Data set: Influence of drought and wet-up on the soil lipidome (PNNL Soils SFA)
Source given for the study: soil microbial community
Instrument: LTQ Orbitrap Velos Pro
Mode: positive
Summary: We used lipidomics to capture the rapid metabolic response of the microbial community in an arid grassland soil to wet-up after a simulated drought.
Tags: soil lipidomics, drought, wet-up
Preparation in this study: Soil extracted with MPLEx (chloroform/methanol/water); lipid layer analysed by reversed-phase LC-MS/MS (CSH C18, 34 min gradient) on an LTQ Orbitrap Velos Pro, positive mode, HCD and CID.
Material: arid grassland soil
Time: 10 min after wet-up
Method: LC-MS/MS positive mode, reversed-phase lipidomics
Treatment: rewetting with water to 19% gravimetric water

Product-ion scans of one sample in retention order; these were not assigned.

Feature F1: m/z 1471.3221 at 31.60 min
-----
[787.9130, 4]
[951.8053, 3]
[1074.9991, 3]
[1090.0828, 3]
[1156.0507, 3]
[1170.3348, 4]
[1234.1427, 3]
[1345.4563, 3]
[1402.1909, 3]
[1412.4532, 7]
[1413.1637, 3]
[1428.4369, 7]
[1436.0281, 5]
[1439.5648, 6]
[1452.6923, 15]
[1453.4480, 35]
[1454.4688, 9]
[1471.3077, 100]
-----

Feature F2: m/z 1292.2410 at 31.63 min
-----
[553.6149, 10]
[554.6969, 11]
[609.6420, 9]
[610.6229, 7]
[627.7109, 8]
[628.7745, 9]
[645.6867, 10]
[646.6625, 10]
[701.6366, 11]
[702.6978, 16]
[719.7130, 14]
[720.7159, 14]
[737.6637, 24]
[738.7884, 23]
[1201.3008, 16]
[1219.2688, 28]
[1257.2662, 24]
[1275.2294, 100]
-----

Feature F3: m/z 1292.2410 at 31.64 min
-----
[551.5925, 12]
[553.5591, 21]
[569.5884, 11]
[609.5848, 20]
[611.6328, 11]
[627.7094, 17]
[629.6414, 13]
[645.6526, 24]
[663.6934, 9]
[683.6574, 12]
[701.6486, 30]
[719.6313, 29]
[721.8127, 8]
[737.6989, 50]
[1200.2606, 19]
[1218.2839, 31]
[1256.2594, 22]
[1274.2141, 100]
-----

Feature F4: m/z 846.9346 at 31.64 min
-----
[534.5976, 4]
[535.6003, 2]
[562.6285, 1]
[576.6454, 1]
[590.6599, 8]
[591.6637, 3]
[594.6552, 1]
[828.9269, 4]
[829.9293, 2]
[830.9351, 1]
[846.9363, 100]
-----

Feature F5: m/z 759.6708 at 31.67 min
-----
[665.6136, 32]
[683.6207, 44]
[701.6390, 100]
[702.6370, 2]
[741.7802, 2]
-----

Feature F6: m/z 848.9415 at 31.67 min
-----
[534.5975, 2]
[535.6001, 4]
[536.6043, 1]
[590.6595, 3]
[591.6630, 8]
[592.6666, 4]
[595.6577, 1]
[829.9293, 5]
[830.9338, 4]
[831.9299, 1]
[847.3239, 1]
[847.3990, 1]
[848.9411, 100]
-----

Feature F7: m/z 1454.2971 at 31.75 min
-----
[608.6877, 4]
[846.9594, 100]
[847.9857, 50]
[848.7305, 7]
[1072.1024, 3]
[1186.2429, 4]
[1351.6504, 3]
[1386.7352, 5]
[1392.5582, 3]
[1409.4928, 5]
[1419.4454, 8]
[1422.4706, 5]
[1424.3848, 4]
[1426.5192, 4]
[1427.4719, 4]
[1436.3353, 5]
[1437.3347, 26]
[1438.3983, 14]
-----

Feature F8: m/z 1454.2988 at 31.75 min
-----
[608.6083, 6]
[726.7651, 4]
[846.9713, 100]
[847.5807, 5]
[1042.3605, 4]
[1056.7512, 3]
[1080.1300, 3]
[1174.4286, 3]
[1184.2267, 3]
[1344.6193, 3]
[1396.1843, 4]
[1410.3735, 6]
[1417.7456, 4]
[1418.8301, 6]
[1423.3109, 6]
[1435.9890, 20]
[1436.8137, 13]
[1437.4678, 6]
-----

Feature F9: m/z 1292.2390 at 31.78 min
-----
[553.6983, 10]
[554.6265, 11]
[609.6890, 9]
[627.6388, 10]
[628.7048, 9]
[630.6699, 9]
[645.6719, 11]
[646.7574, 12]
[701.7459, 15]
[702.6846, 14]
[719.6312, 11]
[720.8074, 21]
[737.7313, 22]
[738.7254, 27]
[1201.4500, 16]
[1219.2823, 36]
[1257.2482, 25]
[1275.2706, 100]
-----

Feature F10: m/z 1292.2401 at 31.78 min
-----
[551.6001, 11]
[553.6353, 24]
[555.6509, 9]
[609.6501, 17]
[611.6129, 14]
[627.6473, 22]
[629.6824, 11]
[645.6555, 23]
[663.7214, 10]
[665.6835, 10]
[683.7021, 13]
[701.7014, 31]
[719.6637, 28]
[737.6907, 45]
[1200.2971, 16]
[1218.3043, 34]
[1256.2916, 24]
[1274.2916, 100]
-----

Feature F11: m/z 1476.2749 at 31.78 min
-----
[1469.8298, 52]
[1470.6901, 49]
[1471.1974, 47]
[1471.8735, 53]
[1472.2262, 66]
[1472.5615, 59]
[1472.7219, 61]
[1472.8894, 56]
[1473.0782, 63]
[1473.2197, 62]
[1473.4165, 70]
[1473.5668, 66]
[1473.7574, 85]
[1473.9087, 64]
[1474.0957, 87]
[1474.2616, 84]
[1474.4319, 87]
[1474.6050, 100]
-----

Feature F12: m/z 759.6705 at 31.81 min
-----
[665.6357, 31]
[683.6413, 42]
[701.6337, 100]
[702.4279, 3]
[741.7466, 1]
-----

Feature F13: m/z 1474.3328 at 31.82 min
-----
[432.0963, 7]
[746.8759, 100]
[747.8739, 37]
[942.3553, 9]
[1049.5365, 7]
[1202.5708, 6]
[1223.2258, 6]
[1270.5209, 10]
[1388.4791, 6]
[1414.9314, 14]
[1428.1667, 5]
[1437.6538, 7]
[1439.4269, 20]
[1442.3082, 8]
[1446.1614, 11]
[1455.6843, 13]
[1456.4103, 30]
[1457.4454, 33]
-----

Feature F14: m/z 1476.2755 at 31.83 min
-----
[1475.1331, 1]
[1475.2960, 1]
[1475.4711, 1]
[1475.6145, 1]
[1475.8335, 1]
[1476.2745, 100]
-----

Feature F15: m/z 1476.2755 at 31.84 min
-----
[1476.5602, 100]
-----

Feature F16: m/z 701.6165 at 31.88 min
-----
[665.7069, 82]
[683.0295, 12]
[683.7035, 100]
[684.3730, 3]
-----

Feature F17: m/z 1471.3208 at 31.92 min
-----
[543.3732, 38]
[662.2689, 42]
[897.7981, 35]
[906.9294, 35]
[940.6193, 35]
[948.0997, 39]
[962.9270, 35]
[1121.5535, 35]
[1131.7915, 54]
[1288.0159, 54]
[1371.2838, 39]
[1382.1150, 38]
[1389.3846, 47]
[1414.7098, 39]
[1418.7605, 36]
[1430.2520, 51]
[1453.2535, 75]
[1454.0825, 100]
-----

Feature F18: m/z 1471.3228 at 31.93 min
-----
[615.4734, 19]
[872.7705, 21]
[914.9519, 27]
[942.4961, 23]
[1040.8081, 20]
[1041.8639, 27]
[1054.8524, 21]
[1065.5300, 21]
[1143.9189, 30]
[1200.2056, 24]
[1242.1102, 24]
[1379.1119, 25]
[1411.0662, 39]
[1427.5084, 26]
[1431.4485, 24]
[1453.1283, 80]
[1453.9558, 100]
[1463.1881, 31]
-----

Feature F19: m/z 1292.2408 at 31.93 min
-----
[551.5537, 11]
[553.6328, 23]
[555.7087, 8]
[569.5532, 10]
[609.6841, 22]
[611.7579, 10]
[627.6636, 15]
[629.6807, 11]
[645.6821, 23]
[683.7184, 14]
[685.8020, 13]
[701.7009, 28]
[719.6647, 29]
[737.7133, 40]
[1200.3496, 20]
[1218.2834, 29]
[1256.4357, 22]
[1274.2786, 100]
-----

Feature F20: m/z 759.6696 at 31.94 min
-----
[96.1310, 3]
[98.1014, 3]
[110.9326, 3]
[122.0712, 3]
[184.0730, 5]
[216.8773, 4]
[218.1259, 3]
[283.6997, 3]
[355.2976, 8]
[375.2438, 3]
[384.3253, 100]
[401.3517, 78]
[455.6976, 4]
[488.5804, 4]
[565.1025, 4]
[611.0687, 3]
[611.1641, 3]
[665.5925, 23]
-----

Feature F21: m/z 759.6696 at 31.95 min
-----
[665.6624, 31]
[683.6808, 42]
[701.6748, 100]
[702.4958, 3]
[741.9623, 1]
-----

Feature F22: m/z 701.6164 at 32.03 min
-----
[665.6597, 81]
[682.9821, 12]
[683.6758, 100]
[684.3133, 4]
-----

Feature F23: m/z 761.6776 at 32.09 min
-----
[168.8911, 2]
[184.0730, 33]
[206.0659, 3]
[223.9572, 2]
[325.3131, 3]
[385.3302, 7]
[386.3312, 3]
[401.3502, 5]
[402.3544, 11]
[403.3619, 5]
[446.5179, 2]
[495.3458, 8]
[563.2161, 2]
[593.2117, 3]
[666.6025, 3]
[667.6010, 21]
[681.8857, 3]
[761.6791, 100]
-----

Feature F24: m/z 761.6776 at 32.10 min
-----
[495.4822, 2]
[665.7239, 2]
[666.7507, 8]
[667.6847, 28]
[683.7946, 2]
[684.7390, 9]
[685.6962, 39]
[686.4891, 2]
[692.4569, 2]
[693.4680, 2]
[702.6615, 28]
[703.6939, 100]
[705.3542, 2]
[717.4083, 1]
[725.4990, 2]
[742.8483, 3]
[743.6216, 11]
[744.4055, 3]
-----

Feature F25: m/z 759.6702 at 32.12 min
-----
[665.6811, 34]
[683.6763, 45]
[701.6550, 100]
[702.3032, 4]
[741.5825, 2]
-----

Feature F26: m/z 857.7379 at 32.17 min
-----
[111.1164, 4]
[151.0751, 14]
[165.0907, 100]
[175.0750, 27]
[177.0907, 14]
[179.1064, 42]
[189.0907, 9]
[191.1063, 6]
[203.1063, 4]
[205.1219, 6]
[217.1221, 5]
[219.1375, 7]
[245.1530, 4]
[325.1429, 4]
[415.3559, 3]
[441.3721, 51]
[443.3873, 15]
[591.4396, 12]
-----

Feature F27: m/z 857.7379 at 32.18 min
-----
[179.0304, 2]
[189.0249, 2]
[245.1638, 2]
[415.4037, 4]
[417.4119, 3]
[429.4219, 4]
[439.4153, 2]
[441.3904, 100]
[443.4172, 19]
[577.6036, 2]
[579.5864, 2]
[590.6907, 5]
[591.5057, 77]
[592.4775, 2]
[593.6115, 11]
[633.5984, 3]
[821.6555, 2]
[839.9155, 19]
-----

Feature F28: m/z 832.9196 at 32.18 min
-----
[268.2995, 2]
[272.2945, 8]
[282.3151, 3]
[296.3307, 6]
[297.3342, 1]
[300.3256, 27]
[301.3289, 3]
[310.3463, 1]
[324.3623, 2]
[328.3568, 10]
[329.3606, 1]
[338.3778, 1]
[352.3936, 2]
[356.3883, 8]
[357.3911, 1]
[814.9102, 4]
[815.9130, 2]
[832.9202, 100]
-----

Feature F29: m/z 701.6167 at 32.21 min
-----
[665.6810, 83]
[666.4001, 3]
[682.9916, 14]
[683.6850, 100]
[684.3531, 5]
-----

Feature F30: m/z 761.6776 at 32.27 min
-----
[495.5123, 3]
[665.7876, 2]
[666.7388, 9]
[667.7203, 33]
[683.8605, 1]
[684.7546, 11]
[685.7088, 44]
[692.4269, 2]
[701.7510, 3]
[702.8033, 33]
[703.7149, 100]
[704.5974, 2]
[705.4521, 2]
[725.4182, 2]
[742.7825, 2]
[743.6635, 12]
[744.5892, 2]
-----
